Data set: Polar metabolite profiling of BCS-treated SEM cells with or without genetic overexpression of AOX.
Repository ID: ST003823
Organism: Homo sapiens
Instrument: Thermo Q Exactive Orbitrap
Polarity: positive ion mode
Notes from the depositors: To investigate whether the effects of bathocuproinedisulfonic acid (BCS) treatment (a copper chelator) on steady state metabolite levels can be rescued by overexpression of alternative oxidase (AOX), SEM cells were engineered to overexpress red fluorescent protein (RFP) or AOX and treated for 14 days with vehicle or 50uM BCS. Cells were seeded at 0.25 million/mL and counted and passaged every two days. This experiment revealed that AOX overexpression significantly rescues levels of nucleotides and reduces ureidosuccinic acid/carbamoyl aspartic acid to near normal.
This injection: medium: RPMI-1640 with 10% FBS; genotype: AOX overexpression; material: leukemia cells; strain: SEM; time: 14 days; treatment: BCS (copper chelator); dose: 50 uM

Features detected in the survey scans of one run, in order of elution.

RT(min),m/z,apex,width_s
6.35,804.936,1.1e5,53
6.35,108.060,5.4e4,18
6.35,138.043,5.3e4,16
6.35,130.065,5.3e4,30
6.35,101.115,4.6e4,47
6.35,124.024,4.2e4,10
6.35,138.076,4.1e4,21
6.35,164.107,4.1e4,10
6.35,151.075,3.3e4,10
6.37,137.045,3.6e5,21
6.37,146.060,2.3e5,19
6.37,155.075,1.5e5,22
6.37,132.080,1.1e5,16
6.37,170.060,7.1e4,16
6.37,394.201,5.3e4,10
6.37,157.064,4.9e4,13
6.37,77.027,4.2e4,9
6.37,308.068,3.8e4,53
6.37,75.055,3.7e4,35
6.37,832.234,3.5e4,12
6.37,161.096,3.3e4,18
6.40,140.044,3.4e5,21
6.40,91.039,4.7e4,7
6.40,343.293,3.8e4,42
6.40,134.031,3.7e4,10
6.40,328.108,3.1e4,18
6.42,814.927,4.4e5,6
6.42,165.087,2.8e5,12
6.42,367.003,2.0e5,7
6.42,115.050,8.1e4,18
6.42,457.302,6.9e4,131
6.42,157.078,6.9e4,21
6.42,111.059,5.1e4,19
6.42,172.067,5.0e4,26
6.42,681.475,4.9e4,30
6.42,162.112,4.2e4,15
6.42,114.055,3.7e4,44
6.42,121.069,3.2e4,9
6.42,294.205,3.2e4,16
6.45,722.503,6.3e4,157
6.45,156.080,6.0e4,20
6.45,143.081,4.8e4,48
6.45,506.255,3.4e4,20
6.45,89.079,3.2e4,48
6.45,291.252,3.1e4,12
6.47,204.086,1.0e5,24
6.47,186.076,8.7e4,26
6.47,123.117,4.3e4,37
6.47,805.939,4.1e4,36
6.47,788.936,3.9e4,21
6.47,143.106,3.9e4,26
6.47,133.101,3.7e4,9
6.47,125.107,3.6e4,37
6.47,286.248,3.4e4,50
6.47,72.044,3.4e4,15
6.47,145.985,3.1e4,12
6.47,363.026,3.1e4,23
6.50,87.044,4.1e4,53
6.50,178.086,3.7e4,14
6.50,187.107,3.6e4,29
6.50,71.085,3.3e4,12
6.50,213.112,3.1e4,18
6.52,277.200,5.0e4,105
6.52,173.117,3.5e4,35
6.52,285.205,3.2e4,8
6.55,772.963,1.3e5,30
6.55,185.128,1.2e5,99
6.55,361.007,4.0e4,23
6.55,227.164,3.3e4,24
6.55,390.980,3.2e4,11
6.57,360.015,6.5e4,45
6.57,228.097,4.5e4,35
6.57,159.076,4.5e4,17
6.57,441.002,4.1e4,51
6.57,71.085,3.9e4,17
6.57,820.911,3.6e4,18
6.60,408.969,1.9e5,42
6.60,118.122,1.6e5,27
6.60,170.117,1.0e5,76
6.60,282.119,6.3e4,12
6.62,304.050,3.1e5,44
6.62,263.041,5.3e4,63
6.62,279.014,3.4e4,12
6.65,359.011,4.2e5,48
6.65,436.929,5.2e4,20
6.65,504.034,4.2e4,32
6.65,339.035,3.5e4,6
6.67,90.091,3.0e5,17
6.67,150.112,4.1e4,26
6.67,105.074,3.2e4,34
6.67,215.138,3.2e4,12
6.70,166.107,4.6e4,18
6.70,236.072,3.2e4,21
6.73,182.027,1.8e5,51
6.73,203.175,1.2e5,18
6.73,462.985,4.9e4,47
6.73,744.990,4.1e4,26
6.75,204.134,8.9e4,17
6.75,374.985,7.5e4,46
6.75,424.943,5.0e4,39
6.75,190.012,4.4e4,11
6.75,540.964,3.5e4,23
6.75,84.080,3.4e4,17
6.78,205.104,2.4e5,12
6.78,345.085,1.4e5,30
6.78,145.072,1.0e5,14
6.78,133.072,9.8e4,12
6.78,114.104,5.0e4,14
6.78,310.221,3.4e4,23
6.80,227.086,2.4e5,12
6.80,173.164,1.8e5,12
6.80,444.377,1.7e5,128
6.80,367.092,1.4e5,31
6.80,134.081,8.0e4,18
6.80,113.103,5.8e4,11
6.80,299.111,4.3e4,32
6.80,113.111,4.0e4,11
6.80,315.122,3.8e4,23
6.80,431.381,3.5e4,31
6.83,150.091,5.0e4,9
6.85,159.149,7.9e4,12
6.85,448.348,3.2e4,8
6.88,261.120,6.8e4,28
6.88,309.040,4.3e4,34
6.88,236.998,3.4e4,9
6.88,275.073,3.1e4,15
6.90,232.042,2.7e5,26
6.90,214.032,1.8e5,27
6.90,222.054,7.3e4,32
6.90,247.042,6.3e4,34
6.90,162.008,5.8e4,57
6.90,255.008,4.5e4,17
6.90,102.091,3.4e4,20
6.90,412.388,3.2e4,17
6.93,124.024,1.2e5,34
6.93,129.138,7.0e4,26
6.93,174.997,6.7e4,18
6.93,380.993,5.8e4,18
6.93,230.005,3.5e4,14
6.96,158.117,4.8e5,6
6.96,148.060,4.8e5,6
6.96,188.070,4.4e5,6
6.96,166.071,4.1e5,8
6.96,204.123,3.9e5,6
6.96,205.097,3.5e5,6
6.96,111.091,3.3e5,29
6.96,148.097,2.8e5,26
6.96,176.139,2.2e5,6
6.96,191.066,2.1e5,24
6.96,176.113,2.0e5,8
6.96,130.086,1.9e5,35
6.96,127.061,1.7e5,8
6.96,185.092,1.3e5,14
6.96,440.941,1.2e5,21
6.96,210.100,8.9e4,32
6.96,246.074,6.3e4,57
6.96,216.122,5.6e4,65
6.96,140.107,5.2e4,14
6.96,388.252,4.9e4,20
6.96,141.138,4.4e4,20
6.96,106.086,3.9e4,28
6.96,153.065,3.8e4,15
6.96,127.074,3.7e4,11
6.96,146.045,3.5e4,26
6.98,214.143,3.1e5,11
6.98,206.077,1.2e5,30
6.98,461.357,1.2e5,96
6.98,162.997,8.4e4,15
6.98,142.035,6.1e4,27
6.98,190.199,4.3e4,32
6.98,143.154,3.6e4,29
6.98,243.964,3.1e4,8
7.01,181.028,3.2e5,24
7.01,140.002,1.6e5,37
7.01,177.087,7.4e4,9
7.01,166.051,6.6e4,31
7.01,183.061,6.2e4,34
7.01,199.001,4.0e4,21
7.01,112.099,3.4e4,14
7.03,241.079,4.5e5,8
7.03,204.043,1.4e5,18
7.03,132.095,7.4e4,11
7.03,257.053,4.5e4,6
7.03,245.149,3.4e4,9
7.06,413.139,2.0e5,9
7.06,227.063,2.0e5,6
7.06,410.966,1.6e5,11
7.06,211.068,1.5e5,6
7.06,267.108,1.0e5,8
7.06,141.066,9.7e4,11
7.06,144.065,9.7e4,14
7.06,488.004,8.3e4,6
7.06,245.076,7.9e4,11
7.06,429.998,6.7e4,6
7.06,601.332,6.6e4,8
7.06,166.122,5.3e4,8
7.06,146.081,5.3e4,17
7.06,433.136,5.2e4,6
7.06,158.081,5.1e4,77
7.06,253.129,4.8e4,6
